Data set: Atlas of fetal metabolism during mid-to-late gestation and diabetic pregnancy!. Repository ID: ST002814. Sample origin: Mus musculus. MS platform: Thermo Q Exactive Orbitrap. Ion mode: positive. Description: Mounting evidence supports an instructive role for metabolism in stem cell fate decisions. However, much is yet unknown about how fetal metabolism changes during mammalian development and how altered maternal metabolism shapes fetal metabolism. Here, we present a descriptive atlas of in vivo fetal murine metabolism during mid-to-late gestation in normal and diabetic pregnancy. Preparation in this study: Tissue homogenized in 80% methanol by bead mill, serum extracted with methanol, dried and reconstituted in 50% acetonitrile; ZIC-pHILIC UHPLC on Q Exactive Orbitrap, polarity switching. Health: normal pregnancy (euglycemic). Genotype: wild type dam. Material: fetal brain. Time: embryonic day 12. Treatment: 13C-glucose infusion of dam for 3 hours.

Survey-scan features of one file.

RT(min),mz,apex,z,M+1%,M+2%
10.17,339.1387,2.6e4,-,-,-
10.17,153.2874,2.4e4,-,-,-
10.17,979.2097,2.4e4,1,59,-
10.17,143.1174,2.3e4,-,-,-
10.17,367.1441,2.3e4,-,-,-
10.17,332.1841,1.9e4,-,-,-
10.17,320.1076,1.9e4,-,-,-
10.17,611.1411,1.6e4,-,-,-
10.17,754.1743,1.2e4,-,-,-
10.17,220.1812,1.1e4,-,-,-
10.17,171.0531,1.1e4,-,-,-
10.17,177.0540,8.3e3,-,-,-
10.23,746.0950,1.3e5,1,32,10
10.23,537.0966,1.2e5,2,42,-
10.23,212.0113,1.2e5,1,8,-
10.23,277.1017,1.1e5,-,-,-
10.23,590.0869,9.7e4,1,26,-
10.23,651.1094,6.3e4,1,31,-
10.23,355.0173,6.1e4,-,-,-
10.23,556.1356,3.7e4,-,-,-
10.23,657.1211,3.5e4,-,-,-
10.23,372.0436,3.3e4,-,-,-
10.23,176.0912,2.7e4,-,-,-
10.23,322.0755,2.4e4,-,-,-
10.23,104.0428,1.8e4,-,-,-
10.23,362.0676,1.3e4,-,-,-
10.23,749.0764,1.3e4,-,-,-
10.23,154.0857,1.0e4,-,-,-
10.28,612.1249,2.6e5,-,-,-
10.28,104.0787,1.6e5,-,-,-
10.28,212.0741,5.1e4,-,-,-
10.28,188.1148,3.7e4,-,-,-
10.28,203.1165,3.4e4,-,-,-
10.28,203.0727,2.6e4,-,-,-
10.28,148.0963,2.4e4,-,-,-
10.28,212.1188,2.2e4,-,-,-
10.28,195.0245,2.2e4,-,-,-
10.28,634.1074,2.1e4,-,-,-
10.28,375.2219,1.9e4,-,-,-
10.34,263.0861,2.1e5,1,17,-
10.34,104.0954,1.8e5,-,-,-
10.34,273.1466,1.1e5,-,-,-
10.34,733.1050,9.1e4,1,24,-
10.34,204.1467,5.2e4,-,-,-
10.34,206.1513,3.7e4,-,-,-
10.34,245.0757,3.3e4,-,-,-
10.34,301.1510,3.0e4,-,-,-
10.34,467.9949,2.5e4,-,-,-
10.34,300.1906,2.2e4,-,-,-
10.34,158.1282,1.1e4,-,-,-
10.39,711.1233,2.3e5,1,24,18
10.39,104.1180,2.2e5,-,-,-
10.39,104.0965,1.2e5,-,-,-
10.39,104.1141,5.9e4,-,-,-
10.39,104.1005,5.4e4,-,-,-
10.39,168.9890,1.6e4,-,-,-
10.39,242.1570,9.2e3,-,-,-
10.45,248.0753,1.5e5,1,11,-
10.45,142.9380,7.6e4,-,-,-
10.45,249.0706,7.1e4,-,-,-
10.45,137.9826,4.2e4,-,-,-
10.45,176.9609,2.0e4,-,-,-
10.45,244.0224,1.8e4,-,-,-
10.45,397.1004,1.7e4,-,-,-
10.45,117.0697,1.6e4,-,-,-
10.45,260.0001,1.6e4,-,-,-
10.45,529.9843,1.5e4,-,-,-
10.45,164.9199,1.3e4,-,-,-
10.45,340.0263,1.2e4,-,-,-
10.45,148.1133,8.7e3,-,-,-
10.50,104.1187,1.7e5,-,-,-
10.50,104.1132,5.2e4,-,-,-
10.56,104.1099,2.1e5,-,-,-
10.56,104.1116,9.3e4,-,-,-
10.56,104.0990,4.1e4,-,-,-
10.56,621.9374,4.1e4,-,-,-
10.56,104.1216,3.1e4,-,-,-
10.56,97.0268,1.5e4,-,-,-
10.56,397.1631,1.4e4,-,-,-
10.56,226.1066,1.1e4,-,-,-
10.61,523.9694,2.2e5,1,29,14
10.61,444.0295,2.1e5,1,19,10
10.61,506.9562,1.4e5,-,-,-
10.61,104.1357,1.3e5,-,-,-
10.61,506.9420,1.3e5,1,38,17
10.61,505.0100,1.3e5,1,48,-
10.61,117.1021,8.9e4,-,-,-
10.61,507.0165,8.7e4,1,24,-
10.61,564.9960,7.8e4,1,36,30
10.61,212.1151,5.3e4,-,-,-
10.61,524.9531,5.2e4,-,-,-
10.61,563.9470,4.4e4,1,24,-
10.61,990.9123,3.3e4,1,45,-
10.61,541.9801,3.3e4,1,34,-
10.61,569.9511,2.5e4,1,41,-
10.61,116.1069,2.3e4,-,-,-
10.61,160.1075,2.1e4,-,-,-
10.61,489.9905,2.0e4,-,-,-
10.61,526.9788,1.7e4,-,-,-
10.61,552.9862,1.6e4,-,-,-
10.61,519.0265,1.6e4,-,-,-
10.61,528.9226,1.5e4,-,-,-
10.61,522.9298,1.3e4,-,-,-
10.61,509.9666,1.2e4,-,-,-
10.61,599.9762,1.1e4,-,-,-
10.61,270.1800,1.1e4,-,-,-
10.61,391.1076,1.0e4,-,-,-
10.61,566.9216,1.0e4,-,-,-
10.61,384.2191,9.4e3,-,-,-
10.61,318.1533,9.0e3,-,-,-
10.61,718.0377,8.4e3,-,-,-
10.61,218.1013,6.6e3,-,-,-
10.67,265.1105,6.9e4,1,19,-
10.67,310.0071,3.8e4,-,-,-
10.67,192.0497,2.3e4,-,-,-
10.67,139.0021,2.2e4,-,-,-
10.67,561.9666,2.1e4,-,-,-
10.67,604.9174,1.9e4,-,-,-
10.67,257.1678,1.9e4,-,-,-
10.67,254.0860,1.9e4,-,-,-
10.67,466.0113,1.8e4,-,-,-
10.67,205.1289,1.7e4,-,-,-
10.67,488.9865,1.7e4,-,-,-
10.67,422.0343,1.6e4,-,-,-
10.67,528.9849,1.2e4,-,-,-
10.67,540.9959,1.1e4,-,-,-
10.67,447.0394,1.1e4,-,-,-
10.67,585.9280,9.5e3,-,-,-
10.67,264.0527,9.4e3,-,-,-
10.67,106.0498,8.2e3,-,-,-
10.67,354.2831,7.5e3,-,-,-
10.67,150.0578,7.5e3,-,-,-
10.73,297.0555,1.5e5,1,32,26
10.73,193.0337,1.1e5,1,22,22
10.73,264.0703,9.9e4,-,-,-
10.73,256.0291,6.0e4,1,29,21
10.73,296.0963,6.0e4,-,-,-
10.73,147.0283,5.6e4,1,20,22
10.73,224.0755,4.3e4,1,26,27
10.73,698.9679,3.9e4,1,54,65
10.73,175.0232,3.0e4,-,-,-
10.73,528.9391,2.9e4,-,-,-
10.73,297.0996,2.1e4,-,-,-
10.73,363.1382,1.4e4,-,-,-
10.73,313.0329,1.3e4,-,-,-
10.73,271.2255,8.3e3,-,-,-
10.73,260.1270,7.7e3,-,-,-
10.73,104.0737,7.6e3,-,-,-
10.78,216.0186,2.3e5,-,-,-
10.78,217.0220,2.1e5,1,25,11
10.78,230.9893,1.4e5,1,25,23
10.78,212.0097,9.5e4,-,-,-
10.78,212.1308,7.2e4,-,-,-
10.78,368.0392,3.6e4,-,-,-
10.78,407.0413,3.3e4,-,-,-
10.78,274.0394,2.8e4,-,-,-
10.78,606.0816,2.7e4,1,50,-
10.78,409.0479,2.2e4,-,-,-
10.78,286.0522,2.1e4,-,-,-
10.78,278.0108,1.8e4,-,-,-
10.78,298.1030,1.6e4,-,-,-
10.78,385.0659,1.5e4,-,-,-
10.78,238.0912,1.4e4,-,-,-
10.78,256.0417,1.2e4,-,-,-
10.78,151.0860,8.9e3,-,-,-
10.78,354.0054,8.9e3,-,-,-
10.78,187.1071,6.6e3,-,-,-
10.84,212.0607,1.3e5,-,-,-
10.84,212.1763,1.1e5,-,-,-
10.84,236.9973,3.9e4,1,28,25
10.84,507.9603,3.4e4,1,53,-
10.84,347.0219,1.2e4,-,-,-
10.84,171.0878,1.0e4,-,-,-
10.84,118.1201,8.0e3,-,-,-
10.84,171.1717,7.6e3,-,-,-
10.89,341.0017,6.3e4,1,26,24
10.89,250.0370,3.0e4,-,-,-
10.89,358.0283,1.9e4,-,-,-
10.89,501.0165,1.5e4,-,-,-
10.89,344.0120,1.4e4,-,-,-
10.89,218.1491,8.8e3,-,-,-
10.89,154.0857,8.2e3,-,-,-
10.89,152.0912,7.5e3,-,-,-
10.95,505.9582,1.2e5,-,-,-
10.95,212.0142,1.0e5,-,-,-
10.95,546.9850,7.4e4,1,19,-
10.95,522.9856,5.7e4,1,19,-
10.95,505.9729,4.5e4,-,-,-
10.95,486.9992,1.8e4,-,-,-
10.95,322.9910,1.6e4,-,-,-
10.95,562.9625,1.2e4,-,-,-
10.95,189.1479,1.1e4,-,-,-
10.95,112.0505,1.0e4,-,-,-
10.95,543.9562,1.0e4,-,-,-
10.95,219.1331,9.3e3,-,-,-
10.95,118.0504,8.6e3,-,-,-
10.95,189.1225,8.5e3,-,-,-
11.01,328.0735,1.7e5,1,10,-
11.01,212.1264,1.1e5,-,-,-
11.01,306.0741,8.8e4,-,-,-
11.01,263.0861,4.2e4,-,-,-
11.01,344.0475,4.1e4,-,-,-
11.01,409.1547,3.8e4,-,-,-
11.01,527.9382,3.2e4,-,-,-
11.01,243.1365,2.4e4,-,-,-
11.01,212.1170,1.9e4,-,-,-
11.01,603.9345,1.6e4,-,-,-
11.01,625.9176,8.2e3,-,-,-
11.01,103.0867,7.4e3,-,-,-
11.06,212.0633,6.2e4,-,-,-
11.06,539.1608,3.3e4,-,-,-
11.06,175.1435,2.6e4,-,-,-
11.06,298.1860,1.8e4,-,-,-
11.06,402.2245,1.3e4,-,-,-
11.06,372.0340,1.2e4,-,-,-
11.06,250.1791,7.8e3,-,-,-
11.06,551.9517,7.0e3,-,-,-
11.06,201.1228,6.7e3,-,-,-
11.06,226.1791,6.5e3,-,-,-
11.12,133.0911,3.0e4,-,-,-
11.12,177.0863,1.2e4,-,-,-
11.12,213.1211,7.9e3,-,-,-
11.12,146.1170,5.9e3,-,-,-
11.18,344.1833,7.9e4,1,15,-
11.18,212.0577,6.6e4,-,-,-
11.18,424.1002,5.4e4,1,23,-
11.18,163.1071,2.7e4,-,-,-
11.18,446.0821,1.3e4,-,-,-
11.18,164.0077,1.2e4,-,-,-
11.18,143.0481,5.5e3,-,-,-
11.24,155.0785,7.3e4,-,-,-
11.24,133.0799,6.4e4,1,14,-
11.24,134.0939,4.5e4,-,-,-
11.24,466.1106,3.9e4,1,36,-
11.24,133.0918,3.0e4,-,-,-
11.24,177.0604,2.4e4,-,-,-
11.24,469.1209,1.9e4,-,-,-
11.24,70.0656,1.9e4,-,-,-
11.24,116.0840,1.5e4,-,-,-
11.24,195.0585,9.6e3,-,-,-
11.24,133.1053,8.1e3,-,-,-
11.24,354.0342,7.7e3,-,-,-
11.24,196.0925,7.3e3,-,-,-
11.24,140.0208,7.0e3,-,-,-
11.29,133.1137,5.1e4,-,-,-
11.29,133.1375,4.7e4,-,-,-
11.29,133.0552,3.7e4,-,-,-
11.29,104.0822,1.0e4,-,-,-
11.29,206.0545,7.9e3,-,-,-
11.35,142.9476,7.0e4,-,-,-
11.35,203.0059,2.7e4,-,-,-
11.35,235.1636,1.7e4,-,-,-
11.35,260.0096,7.1e3,-,-,-
11.35,81.0174,6.5e3,-,-,-
11.35,122.0599,6.4e3,-,-,-
11.35,159.1235,5.7e3,-,-,-
11.41,180.9034,6.2e3,-,-,-
11.47,100.1122,2.2e5,1,8,-
11.47,369.2479,1.2e5,1,20,-
11.47,212.1046,5.7e4,-,-,-
11.47,362.9835,2.3e4,-,-,-
11.47,332.0523,9.5e3,-,-,-
11.53,598.0656,2.1e5,1,30,17
11.53,357.2480,1.3e5,1,15,-
11.53,603.0218,6.5e4,1,23,-
11.53,358.0282,4.1e4,-,-,-
11.53,405.0076,3.9e4,-,-,-
11.53,604.0856,3.6e4,-,-,-
11.53,601.0754,2.8e4,1,49,-
11.53,422.0341,2.0e4,-,-,-
11.53,625.0040,1.8e4,-,-,-
11.53,116.1069,1.6e4,-,-,-
11.53,174.1596,1.2e4,-,-,-
11.53,581.0383,1.1e4,-,-,-
11.53,190.1311,1.1e4,-,-,-
11.53,150.0666,7.6e3,-,-,-
11.53,253.1464,6.7e3,-,-,-
11.58,179.1279,6.7e4,-,-,-
11.58,185.1279,5.5e4,-,-,-
11.58,202.6465,1.3e4,-,-,-
11.58,180.0860,9.5e3,-,-,-
11.58,213.0635,6.2e3,-,-,-
11.58,239.1480,5.3e3,-,-,-
11.65,523.9958,2.6e5,1,19,10
11.65,563.9751,5.8e4,1,33,19
11.65,562.9914,4.2e4,1,18,-
11.65,545.9783,4.0e4,-,-,-
11.65,581.0021,2.8e4,-,-,-
11.65,257.1516,2.2e4,-,-,-
11.65,585.9570,2.0e4,-,-,-
11.65,527.0057,1.6e4,1,40,-
11.65,161.1208,1.5e4,-,-,-
11.65,161.1345,1.3e4,-,-,-
11.65,541.0222,9.1e3,-,-,-
11.65,988.7632,8.9e3,-,-,-
11.65,311.1983,8.8e3,-,-,-
11.65,529.0122,8.2e3,-,-,-
11.65,205.1176,7.5e3,-,-,-
11.65,187.0959,7.2e3,-,-,-
11.65,284.2936,7.0e3,-,-,-
11.65,602.9688,6.5e3,-,-,-
11.65,218.1492,6.3e3,-,-,-
11.65,317.1527,5.2e3,-,-,-
11.70,372.2146,8.4e4,1,18,-
11.70,164.1276,4.6e4,-,-,-
11.70,183.1097,3.6e4,-,-,-
11.70,243.1568,3.6e4,-,-,-
11.70,586.9918,3.3e4,1,42,-
11.70,144.1014,2.1e4,-,-,-
11.70,545.9618,1.9e4,-,-,-
11.70,162.1250,1.7e4,-,-,-
11.70,810.1342,1.5e4,-,-,-
11.70,205.0921,1.5e4,-,-,-
11.70,567.9599,1.1e4,-,-,-
11.70,561.9424,1.1e4,-,-,-
11.70,665.9231,7.1e3,-,-,-
11.70,183.9741,5.2e3,-,-,-
11.76,161.1056,2.4e4,-,-,-
11.76,161.0730,2.3e4,-,-,-
11.76,161.1354,1.9e4,-,-,-
11.76,161.1814,1.6e4,-,-,-
11.76,254.1601,1.1e4,-,-,-
11.76,643.9403,9.3e3,-,-,-
11.76,167.1062,7.7e3,-,-,-
11.76,354.2832,7.0e3,-,-,-
11.76,146.1171,6.6e3,-,-,-
11.82,188.1387,1.7e4,-,-,-
11.82,300.2004,6.6e3,-,-,-
11.82,184.1327,6.3e3,-,-,-
11.82,331.0009,6.2e3,-,-,-
11.82,140.0208,6.0e3,-,-,-
11.82,171.1200,5.9e3,-,-,-
11.82,104.0742,5.7e3,-,-,-
11.88,207.1332,5.2e4,-,-,-
11.88,290.0331,9.3e3,-,-,-
11.88,198.0065,6.2e3,-,-,-
11.88,197.0079,5.9e3,-,-,-
11.88,346.9805,5.4e3,-,-,-
11.88,318.9375,5.4e3,-,-,-
11.94,212.1289,7.5e4,-,-,-
11.94,160.1075,2.1e4,-,-,-
11.94,487.2111,1.9e4,-,-,-
11.94,218.9833,1.6e4,-,-,-
11.94,168.9455,1.6e4,-,-,-
11.94,162.9064,7.4e3,-,-,-
11.99,325.1590,1.4e5,1,13,-
11.99,164.9295,2.9e4,-,-,-
11.99,347.1407,2.8e4,-,-,-
11.99,163.0322,1.3e4,-,-,-
11.99,405.1978,1.2e4,-,-,-
11.99,201.9722,1.2e4,-,-,-
11.99,274.0558,1.1e4,-,-,-
11.99,242.9984,1.1e4,-,-,-
11.99,219.9824,7.1e3,-,-,-
11.99,198.9426,6.8e3,-,-,-
11.99,242.9059,5.9e3,-,-,-
12.05,128.9532,4.8e4,-,-,-
12.05,261.1199,3.8e4,-,-,-
12.05,122.0061,2.7e4,-,-,-
12.05,144.9270,2.2e4,-,-,-
12.05,220.9242,1.8e4,-,-,-
12.05,162.9285,1.6e4,-,-,-
12.05,202.9209,1.5e4,-,-,-
12.05,291.0673,1.0e4,-,-,-
12.05,222.9199,8.1e3,-,-,-
12.05,351.9355,7.8e3,-,-,-
12.05,96.9574,7.8e3,-,-,-
12.05,244.9319,5.4e3,-,-,-
12.11,193.0941,4.6e4,-,-,-
12.11,203.1497,3.0e4,-,-,-
12.11,137.9834,2.6e4,-,-,-
12.11,209.0683,2.2e4,-,-,-
12.11,120.9721,2.0e4,-,-,-
12.11,186.9435,2.0e4,-,-,-
12.11,256.0579,1.7e4,-,-,-
12.11,217.9492,1.6e4,-,-,-
12.11,223.9534,1.2e4,-,-,-
12.11,297.9594,1.0e4,-,-,-
12.11,277.0937,9.7e3,-,-,-
12.11,158.9215,9.4e3,-,-,-
12.11,239.9313,8.5e3,-,-,-
12.11,136.9494,7.2e3,-,-,-
12.11,400.8860,6.9e3,-,-,-
12.11,313.9820,6.0e3,-,-,-
12.11,280.9827,5.6e3,-,-,-
12.17,275.0898,1.4e4,-,-,-
12.17,203.9551,1.4e4,-,-,-
12.17,216.0658,9.8e3,-,-,-
12.17,396.9143,8.7e3,-,-,-
12.17,391.9588,8.1e3,-,-,-
12.17,375.9364,7.5e3,-,-,-
12.17,252.0478,6.8e3,-,-,-
12.17,169.0854,6.0e3,-,-,-
12.17,138.0546,5.2e3,-,-,-
12.22,84.0808,3.0e4,-,-,-
12.22,198.0004,9.7e3,-,-,-
12.22,188.0912,7.2e3,-,-,-
12.22,138.0657,5.5e3,-,-,-
12.28,212.0581,9.4e4,-,-,-
12.28,209.0740,4.8e4,-,-,-
